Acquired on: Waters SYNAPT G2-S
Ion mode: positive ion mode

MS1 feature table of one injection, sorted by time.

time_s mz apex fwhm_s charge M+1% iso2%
54 215.103 4.8e3 7 - - -
54 144.066 2.8e3 4 - - -
54 184.059 2.5e3 11 - - -
54 214.119 2.5e3 7 - - -
54 289.140 2.3e3 4 - - -
54 156.066 2.2e3 4 - - -
54 145.008 2.2e3 7 - - -
54 301.014 1.6e3 7 - - -
54 199.020 1.6e3 9 - - -
54 100.076 1.5e3 7 - - -
54 173.003 1.5e3 8 - - -
54 329.048 1.4e3 8 - - -
54 197.092 1.0e3 10 - - -
54 186.035 1.0e3 13 - - -
54 275.124 6.6e2 7 - - -
54 171.025 6.5e2 8 - - -
54 227.064 6.5e2 7 - - -
54 227.014 5.2e2 7 - - -
54 118.086 5.1e2 7 - - -
54 125.071 5.1e2 10 - - -
54 270.108 4.8e2 4 - - -
55 231.084 6.0e3 4 - - -
55 262.038 5.9e3 3 - - -
55 216.033 5.1e3 3 - - -
55 142.050 4.3e3 6 - - -
55 221.035 2.7e3 4 - - -
55 225.085 2.0e3 4 - - -
55 180.102 1.9e3 6 - - -
55 305.045 1.9e3 3 - - -
55 245.024 1.7e3 4 - - -
55 143.034 1.6e3 4 - - -
55 188.998 1.4e3 6 - - -
55 227.140 1.4e3 6 - - -
55 242.158 1.4e3 14 - - -
55 284.024 1.4e3 8 - - -
55 223.021 1.2e3 4 - - -
55 228.993 1.2e3 5 - - -
55 124.039 1.1e3 8 - - -
55 200.997 1.0e3 9 - - -
55 381.048 8.9e2 6 - - -
55 201.036 8.8e2 6 - - -
55 157.018 8.6e2 5 - - -
55 345.018 7.6e2 4 - - -
55 347.155 7.4e2 5 - - -
55 285.019 6.6e2 4 - - -
55 260.149 6.4e2 6 - - -
55 304.137 6.1e2 4 - - -
55 157.008 6.0e2 9 - - -
55 137.072 5.9e2 9 - - -
55 359.158 5.9e2 5 - - -
55 287.035 5.6e2 9 - - -
55 256.118 4.5e2 7 - - -
55 287.007 3.7e2 6 - - -
56 315.167 3.3e3 5 - - -
56 297.058 2.9e3 3 - - -
56 122.027 1.8e3 4 - - -
56 185.092 1.7e3 6 - - -
56 329.147 1.6e3 6 - - -
56 264.054 1.5e3 8 - - -
56 203.024 1.4e3 3 - - -
56 195.025 8.2e2 5 - - -
56 223.108 8.2e2 7 - - -
56 121.019 7.2e2 12 - - -
56 142.992 6.5e2 4 - - -
56 183.025 4.3e2 26 - - -
57 261.145 3.8e3 6 - - -
57 269.112 3.3e3 4 1 30 -
57 229.118 3.1e3 4 - - -
57 187.107 2.6e3 5 - - -
57 191.037 2.3e3 4 - - -
57 169.097 2.1e3 4 - - -
57 286.140 2.1e3 6 - - -
57 198.074 1.9e3 4 - - -
57 402.126 1.8e3 4 - - -
57 398.069 1.7e3 4 - - -
57 208.063 1.6e3 7 - - -
57 158.082 1.6e3 4 - - -
57 119.017 1.5e3 6 - - -
57 124.076 1.3e3 4 - - -
57 183.113 1.2e3 6 - - -
57 170.013 1.1e3 4 - - -
57 211.108 1.0e3 6 - - -
57 228.086 1.0e3 8 - - -
57 242.065 9.9e2 4 - - -
57 158.040 9.9e2 4 - - -
57 317.009 9.4e2 5 - - -
57 176.092 7.8e2 7 - - -
57 145.050 7.4e2 7 - - -
57 416.155 5.9e2 4 - - -
57 281.075 5.1e2 10 - - -
57 190.052 4.4e2 5 - - -
57 288.107 3.2e2 8 - - -
58 216.057 1.2e3 4 - - -
58 483.085 1.1e3 5 - - -
58 162.056 9.6e2 4 - - -
58 174.035 7.7e2 6 - - -
58 288.119 7.6e2 8 - - -
58 330.040 7.6e2 6 - - -
58 202.029 6.7e2 4 - - -
58 209.092 6.3e2 12 - - -
58 184.097 5.7e2 9 - - -
58 165.103 5.3e2 4 - - -
58 390.073 4.6e2 5 - - -
58 332.077 4.2e2 15 - - -
58 280.096 3.8e2 15 - - -
58 355.063 3.7e2 12 - - -
59 304.103 5.3e3 4 - - -
59 128.071 5.3e3 4 - - -
59 226.119 1.1e3 4 - - -
59 271.090 4.4e2 6 - - -
59 139.006 4.3e2 7 - - -
60 178.090 4.3e3 4 - - -
60 122.061 3.3e3 3 1 7 -
60 245.125 2.1e3 15 - - -
60 185.092 2.0e3 3 - - -
60 143.082 1.4e3 15 - - -
60 178.098 1.1e3 11 - - -
60 149.072 1.0e3 7 - - -
60 167.081 9.7e2 12 - - -
60 235.071 8.6e2 5 - - -
60 307.080 7.5e2 6 - - -
60 200.038 7.3e2 15 - - -
60 604.258 5.4e2 5 - - -
60 218.048 4.3e2 6 - - -
61 526.127 4.6e3 5 - - -
61 215.139 1.4e3 3 - - -
61 210.077 1.2e3 7 - - -
61 194.081 1.1e3 5 - - -
61 180.088 8.9e2 4 - - -
61 421.083 8.7e2 6 - - -
61 270.097 7.7e2 7 - - -
61 548.111 4.5e2 6 - - -
61 407.118 4.3e2 18 - - -
61 260.113 3.5e2 9 - - -
62 126.092 3.4e3 4 - - -
62 201.008 1.2e3 5 - - -
62 182.997 1.2e3 6 - - -
62 155.003 8.6e2 4 - - -
62 237.087 6.5e2 10 - - -
62 128.107 6.2e2 5 - - -
62 239.014 5.4e2 7 - - -
62 488.197 4.0e2 5 - - -
63 172.097 4.8e3 4 - - -
63 130.087 4.8e3 5 - - -
63 289.116 3.9e3 4 - - -
63 223.144 3.0e3 4 - - -
63 225.124 2.8e3 4 - - -
63 154.087 2.3e3 4 1 14 -
63 249.124 1.6e3 3 - - -
63 107.050 1.4e3 6 - - -
63 146.061 1.2e3 6 - - -
63 248.914 9.7e2 8 - - -
63 170.093 8.6e2 5 - - -
63 211.019 5.4e2 10 - - -
63 492.253 5.3e2 6 - - -
63 308.893 5.1e2 18 - - -
63 140.035 4.9e2 5 - - -
63 336.888 4.8e2 11 - - -
63 371.057 3.4e2 7 - - -
64 187.018 4.5e3 5 - - -
64 185.042 2.2e3 5 - - -
64 349.071 2.1e3 3 - - -
64 311.124 1.7e3 3 - - -
64 220.919 1.5e3 8 - - -
64 340.063 1.5e3 6 - - -
64 169.068 9.4e2 5 - - -
64 159.025 8.5e2 8 - - -
64 508.734 6.5e2 5 - - -
64 243.044 6.1e2 8 - - -
64 201.045 5.9e2 8 - - -
64 205.029 5.7e2 3 - - -
64 257.060 5.4e2 8 - - -
64 347.057 5.3e2 5 - - -
64 229.037 4.6e2 9 - - -
64 227.050 4.6e2 10 - - -
64 250.956 4.3e2 16 - - -
64 262.941 3.9e2 13 - - -
64 249.873 3.8e2 11 - - -
64 238.929 3.3e2 7 - - -
65 150.055 2.9e3 5 - - -
65 110.061 2.8e3 6 - - -
65 287.074 1.7e3 5 - - -
65 134.028 9.5e2 8 - - -
65 267.095 7.6e2 6 - - -
65 263.889 4.4e2 11 - - -
65 271.101 4.2e2 4 - - -
67 169.008 3.4e3 6 - - -
67 186.076 2.0e3 6 - - -
67 616.257 1.9e3 4 - - -
67 108.045 1.6e3 6 - - -
67 132.102 1.4e3 7 - - -
67 152.071 1.2e3 5 - - -
67 253.029 5.6e2 5 - - -
67 201.033 5.0e2 9 - - -
67 267.045 4.9e2 8 - - -
67 149.023 4.0e2 12 - - -
67 134.060 3.7e2 7 - - -
67 173.039 3.3e2 8 - - -
68 114.066 6.2e3 3 - - -
68 343.162 1.9e3 5 - - -
68 158.081 1.9e3 5 - - -
68 198.075 1.6e3 6 - - -
68 144.066 1.1e3 7 - - -
68 421.084 7.3e2 4 - - -
68 244.129 7.2e2 5 - - -
68 210.034 7.1e2 5 - - -
68 226.028 4.8e2 3 - - -
68 317.045 4.1e2 6 - - -
69 210.076 1.3e3 4 - - -
70 131.004 2.1e3 28 - - -
70 230.114 2.0e3 4 - - -
70 168.065 1.8e3 8 - - -
70 145.031 1.6e3 18 - - -
70 143.082 1.2e3 4 - - -
70 222.961 9.3e2 24 - - -
70 198.124 6.8e2 4 - - -
70 208.099 6.5e2 4 - - -
70 294.155 6.0e2 13 - - -
70 141.959 4.6e2 27 - - -
70 188.051 4.6e2 11 - - -
70 362.049 4.3e2 5 - - -
70 294.906 4.0e2 15 - - -
70 179.990 3.9e2 16 - - -
71 226.155 5.6e3 3 - - -
71 148.040 3.0e3 4 - - -
71 209.129 2.8e3 3 - - -
71 193.100 1.8e3 6 - - -
71 103.009 1.7e3 35 - - -
71 126.055 1.7e3 10 - - -
71 176.038 1.0e3 3 - - -
71 258.134 9.8e2 11 - - -
71 230.139 8.2e2 8 - - -
71 167.032 7.8e2 3 - - -
71 224.128 5.9e2 5 - - -
71 201.037 4.1e2 5 - - -
72 343.064 6.1e3 5 - - -
72 182.079 5.0e3 3 - - -
72 160.097 5.0e3 3 - - -
72 157.098 2.7e3 6 - - -
72 175.108 2.6e3 5 - - -
72 199.108 2.6e3 4 - - -
72 145.050 2.4e3 4 - - -
72 164.035 1.5e3 6 - - -
72 230.060 1.3e3 4 - - -
72 212.053 1.2e3 4 - - -
72 187.108 1.1e3 5 - - -
72 242.114 1.1e3 4 - - -
72 243.073 1.0e3 3 - - -
72 313.150 9.6e2 8 - - -
72 146.060 7.7e2 3 - - -
72 124.076 6.9e2 6 - - -
72 302.067 6.8e2 4 - - -
72 185.128 5.7e2 5 - - -
72 208.981 5.5e2 12 - - -
72 138.964 5.5e2 20 - - -
72 241.078 4.7e2 6 - - -
72 198.087 4.6e2 6 - - -
72 224.092 3.3e2 9 - - -
72 139.087 3.2e2 9 - - -
73 215.139 2.3e3 3 - - -
73 399.126 1.8e3 4 - - -
73 137.060 1.0e3 4 - - -
73 184.108 7.9e2 6 - - -
73 152.058 6.4e2 5 - - -
73 202.119 5.3e2 12 - - -
73 501.229 5.2e2 4 - - -
73 144.993 3.8e2 19 - - -
74 257.113 4.3e3 4 1 16 -
74 198.074 2.6e3 4 - - -
74 158.003 1.5e3 29 - - -
74 166.959 1.4e3 20 - - -
74 149.014 1.2e3 31 - - -
74 147.046 1.1e3 4 - - -
74 194.954 1.0e3 18 - - -
74 218.103 9.1e2 4 - - -
74 182.100 7.9e2 8 - - -
74 218.977 5.5e2 15 - - -
74 171.149 5.3e2 39 - - -
74 144.024 5.1e2 5 - - -
74 180.985 4.9e2 20 - - -
74 176.956 3.8e2 25 - - -
74 152.979 3.2e2 7 - - -
75 116.977 2.7e3 28 - - -
75 130.008 2.4e3 32 - - -
75 343.161 2.3e3 5 - - -
75 237.123 1.7e3 4 - - -
75 212.103 1.0e3 6 - - -
75 170.094 8.4e2 6 - - -
75 194.966 6.9e2 9 - - -
75 207.985 6.4e2 15 - - -
75 137.045 4.2e2 6 - - -
75 160.964 3.6e2 12 - - -
75 125.987 3.2e2 9 - - -
76 221.092 5.1e3 4 - - -
76 122.026 2.8e3 5 - - -
76 277.087 2.1e3 3 - - -
76 265.086 2.0e3 4 - - -
76 301.140 1.8e3 4 - - -
76 255.145 1.7e3 4 - - -
76 259.136 1.7e3 6 - - -
76 204.950 1.3e3 14 - - -
76 280.166 1.2e3 12 - - -
76 151.087 1.1e3 4 - - -
76 303.071 9.0e2 5 - - -
76 171.077 7.9e2 9 - - -
77 192.033 4.3e3 3 - - -
77 215.103 2.7e3 7 - - -
77 128.071 2.2e3 5 - - -
77 438.197 1.8e3 8 - - -
77 127.087 1.5e3 4 - - -
77 478.228 1.3e3 4 - - -
77 333.112 1.1e3 9 - - -
77 456.207 8.6e2 10 - - -
77 114.056 4.5e2 9 - - -
77 354.873 3.2e2 13 - - -
78 256.082 2.9e3 4 - - -
78 152.033 1.8e3 5 - - -
78 262.018 1.4e3 4 - - -
78 414.198 1.2e3 9 - - -
78 207.116 5.6e2 5 - - -
78 255.097 4.1e2 18 - - -
79 102.013 3.3e3 50 - - -
79 162.022 3.0e3 4 - - -
79 339.070 4.5e2 7 - - -
80 144.066 5.7e3 7 - - -
80 198.076 2.5e3 6 - - -
80 293.113 2.1e3 7 - - -
80 341.047 7.5e2 6 - - -
80 273.086 6.0e2 5 - - -
80 316.103 4.3e2 8 - - -
81 150.091 6.2e3 6 - - -
81 313.139 5.4e3 4 - - -
81 449.119 4.7e3 5 1 25 -
81 295.129 4.0e3 5 - - -
81 215.049 2.8e3 7 - - -
81 399.125 2.7e3 6 - - -
81 223.107 2.4e3 9 - - -
81 226.119 2.2e3 4 - - -
81 265.085 1.6e3 4 - - -
81 220.064 1.2e3 5 - - -
81 241.082 1.1e3 6 - - -
81 327.166 1.0e3 12 - - -
81 357.179 9.3e2 5 - - -
81 217.064 5.7e2 8 - - -
83 584.268 4.3e3 5 1 27 -
83 543.241 2.7e3 4 - - -
83 198.113 2.6e3 5 - - -
83 310.176 2.5e3 9 - - -
83 286.176 2.1e3 5 - - -
83 167.081 2.0e3 7 - - -
83 123.056 1.7e3 4 - - -
83 183.113 1.4e3 6 - - -
83 171.114 1.0e3 10 - - -
83 209.128 9.7e2 5 - - -
83 191.082 6.7e2 8 - - -
84 297.108 5.5e3 4 - - -
84 210.076 4.5e3 5 - - -
84 282.147 3.7e3 6 - - -
84 136.062 3.4e3 7 - - -
84 251.139 1.2e3 6 - - -
84 125.071 1.1e3 10 - - -
84 130.087 1.0e3 23 - - -
84 278.067 9.3e2 10 - - -
84 177.066 5.8e2 7 - - -
84 247.074 4.6e2 10 - - -
85 302.171 6.0e3 4 - - -
85 162.022 5.5e3 3 - - -
85 124.076 5.5e3 4 - - -
85 107.050 3.4e3 7 - - -
85 474.181 2.2e3 3 - - -
85 266.126 1.9e3 8 - - -
85 251.102 1.9e3 9 - - -
85 215.139 1.9e3 10 - - -
85 365.104 1.7e3 3 - - -
85 198.124 1.2e3 8 - - -
85 412.083 1.1e3 3 - - -
85 301.087 9.2e2 3 - - -
85 426.107 6.8e2 9 - - -
85 298.175 6.3e2 13 - - -
85 113.964 5.6e2 37 - - -
86 211.108 5.5e3 8 - - -
86 212.091 3.9e3 5 - - -
86 163.087 3.8e3 6 - - -
86 598.283 3.7e3 6 1 33 -
86 553.261 3.5e3 3 - - -
86 118.087 2.7e3 7 - - -
86 182.081 2.2e3 11 - - -
86 150.058 2.2e3 7 - - -
86 230.103 2.1e3 6 - - -
86 327.156 1.8e3 6 - - -
86 272.113 1.8e3 6 - - -
86 213.088 1.8e3 10 - - -
86 269.113 1.1e3 9 - - -
86 257.114 1.1e3 8 - - -
86 156.079 1.0e3 6 - - -
86 232.154 1.0e3 6 - - -
87 213.123 6.1e3 5 - - -
87 172.097 5.9e3 5 1 11 -
87 285.145 4.0e3 3 - - -
87 189.123 3.9e3 4 - - -
